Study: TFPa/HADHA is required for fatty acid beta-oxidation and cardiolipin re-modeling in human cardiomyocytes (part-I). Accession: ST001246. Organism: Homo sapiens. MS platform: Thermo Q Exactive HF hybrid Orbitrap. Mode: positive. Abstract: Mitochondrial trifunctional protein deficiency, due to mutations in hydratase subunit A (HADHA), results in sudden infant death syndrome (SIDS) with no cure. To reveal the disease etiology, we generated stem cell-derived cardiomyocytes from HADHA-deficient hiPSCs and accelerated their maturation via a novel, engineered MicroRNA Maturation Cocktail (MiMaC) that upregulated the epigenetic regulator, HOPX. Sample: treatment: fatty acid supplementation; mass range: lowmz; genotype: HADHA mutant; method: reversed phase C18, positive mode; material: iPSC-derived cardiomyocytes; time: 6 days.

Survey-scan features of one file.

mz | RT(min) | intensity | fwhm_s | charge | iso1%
142.004 | 2.57 | 1.8e5 | 10 | - | -
196.180 | 2.57 | 1.7e5 | 31 | - | -
403.282 | 2.58 | 1.8e5 | 3 | - | -
379.282 | 2.59 | 5.9e5 | 3 | - | -
198.177 | 2.61 | 2.5e5 | 25 | - | -
135.084 | 2.61 | 2.5e5 | 9 | - | -
434.171 | 2.61 | 1.6e5 | 3 | - | -
144.982 | 2.64 | 2.3e5 | 29 | - | -
419.277 | 2.65 | 4.3e5 | 4 | 1 | 33
414.321 | 2.65 | 1.8e5 | 3 | 1 | 37
156.113 | 2.67 | 7.6e5 | 3 | - | -
214.074 | 2.67 | 2.9e5 | 11 | - | -
196.159 | 2.67 | 1.7e5 | 15 | - | -
347.248 | 2.70 | 3.3e5 | 3 | 1 | 29
174.128 | 2.70 | 3.0e5 | 3 | - | -
296.295 | 2.71 | 6.7e5 | 3 | 1 | 24
270.279 | 2.71 | 4.1e5 | 3 | - | -
379.282 | 2.72 | 1.3e6 | 3 | - | -
308.295 | 2.72 | 3.8e5 | 3 | 1 | 23
520.368 | 2.73 | 5.0e5 | 3 | 1 | 36
129.102 | 2.73 | 4.4e5 | 21 | 1 | 6
196.160 | 2.75 | 1.7e5 | 27 | - | -
196.161 | 2.75 | 1.7e5 | 4 | - | -
228.196 | 2.78 | 1.8e6 | 3 | 1 | 13
431.384 | 2.78 | 1.7e6 | 3 | 1 | 27
408.308 | 2.78 | 9.6e5 | 2 | 1 | 25
226.180 | 2.78 | 4.5e5 | 3 | 1 | 18
250.178 | 2.78 | 3.6e5 | 3 | - | -
430.364 | 2.78 | 3.2e5 | 2 | 1 | 25
473.431 | 2.78 | 3.2e5 | 3 | 1 | 29
270.243 | 2.78 | 3.2e5 | 3 | 1 | 21
278.893 | 2.78 | 2.1e5 | 28 | - | -
288.922 | 2.78 | 1.9e5 | 26 | - | -
413.323 | 2.79 | 2.2e5 | 3 | - | -
220.934 | 2.81 | 2.1e5 | 27 | - | -
371.101 | 2.82 | 1.3e6 | 3 | 1 | 28
582.207 | 2.82 | 6.4e5 | 3 | 1 | 57
537.149 | 2.82 | 3.5e5 | 2 | 1 | 45
258.097 | 2.82 | 1.9e5 | 39 | - | -
559.131 | 2.82 | 1.7e5 | 2 | 1 | 57
367.281 | 2.85 | 2.2e6 | 2 | 1 | 25
387.279 | 2.87 | 2.4e5 | 3 | 1 | 42
353.266 | 2.87 | 1.7e5 | 11 | - | -
296.295 | 2.88 | 2.4e5 | 3 | - | -
211.193 | 2.88 | 1.6e5 | 20 | - | -
430.389 | 2.89 | 2.0e5 | 2 | - | -
196.161 | 2.89 | 1.8e5 | 7 | - | -
518.368 | 2.92 | 1.2e6 | 3 | 1 | 27
546.400 | 2.92 | 5.3e5 | 2 | 1 | 35
523.324 | 2.92 | 4.9e5 | 3 | 1 | 26
588.446 | 2.92 | 1.8e5 | 2 | - | -
473.431 | 2.93 | 3.1e5 | 2 | 1 | 25
250.178 | 2.93 | 2.8e5 | 2 | - | -
430.364 | 2.93 | 2.0e5 | 2 | - | -
228.196 | 2.94 | 1.7e6 | 3 | 1 | 15
431.384 | 2.94 | 1.7e6 | 2 | 1 | 25
408.308 | 2.94 | 8.1e5 | 3 | 1 | 23
244.191 | 2.94 | 6.3e5 | 3 | - | -
226.180 | 2.94 | 5.2e5 | 2 | - | -
270.243 | 2.94 | 2.9e5 | 3 | - | -
328.321 | 2.94 | 2.3e5 | 2 | - | -
214.102 | 2.95 | 8.5e5 | 21 | - | -
214.080 | 2.95 | 8.1e5 | 3 | - | -
310.310 | 2.95 | 3.5e5 | 4 | 1 | 23
142.004 | 2.95 | 2.1e5 | 4 | - | -
390.357 | 2.95 | 2.0e5 | 4 | - | -
435.269 | 2.96 | 4.9e5 | 3 | 1 | 30
130.161 | 2.96 | 2.3e5 | 5 | - | -
253.252 | 2.96 | 1.9e5 | 1 | - | -
711.575 | 2.96 | 1.5e6 | 3 | 1 | 47
156.113 | 2.96 | 9.9e5 | 19 | 1 | 8
327.289 | 2.96 | 7.8e5 | 2 | 1 | 26
383.256 | 2.96 | 4.9e5 | 4 | 1 | 27
429.252 | 2.96 | 3.2e5 | 3 | - | -
497.239 | 2.96 | 2.9e5 | 3 | - | -
140.068 | 2.96 | 2.8e5 | 2 | - | -
425.240 | 2.96 | 2.1e5 | 2 | - | -
763.515 | 2.96 | 1.8e5 | 2 | - | -
483.199 | 2.96 | 1.6e5 | 3 | - | -
415.211 | 2.97 | 1.6e5 | 39 | - | -
129.102 | 2.98 | 5.5e5 | 10 | - | -
371.240 | 2.98 | 3.2e5 | 9 | - | -
325.220 | 2.99 | 1.3e6 | 37 | - | -
460.269 | 2.99 | 1.8e5 | 4 | - | -
456.405 | 2.99 | 2.7e5 | 2 | - | -
342.168 | 3.00 | 1.7e5 | 6 | - | -
187.057 | 3.01 | 3.4e5 | 7 | - | -
196.159 | 3.01 | 1.6e5 | 5 | - | -
259.147 | 3.02 | 3.8e5 | 19 | - | -
214.070 | 3.02 | 2.4e5 | 13 | - | -
464.316 | 3.02 | 2.2e5 | 6 | - | -
323.196 | 3.02 | 2.2e5 | 6 | - | -
278.893 | 3.02 | 1.6e5 | 7 | - | -
211.193 | 3.02 | 2.3e5 | 6 | - | -
225.209 | 3.02 | 2.0e5 | 6 | - | -
340.394 | 3.02 | 1.8e5 | 2 | - | -
510.436 | 3.02 | 1.6e5 | 2 | - | -
214.109 | 3.03 | 1.7e5 | 13 | - | -
339.287 | 3.04 | 8.5e5 | 2 | 1 | 25
395.277 | 3.04 | 6.7e5 | 3 | 1 | 28
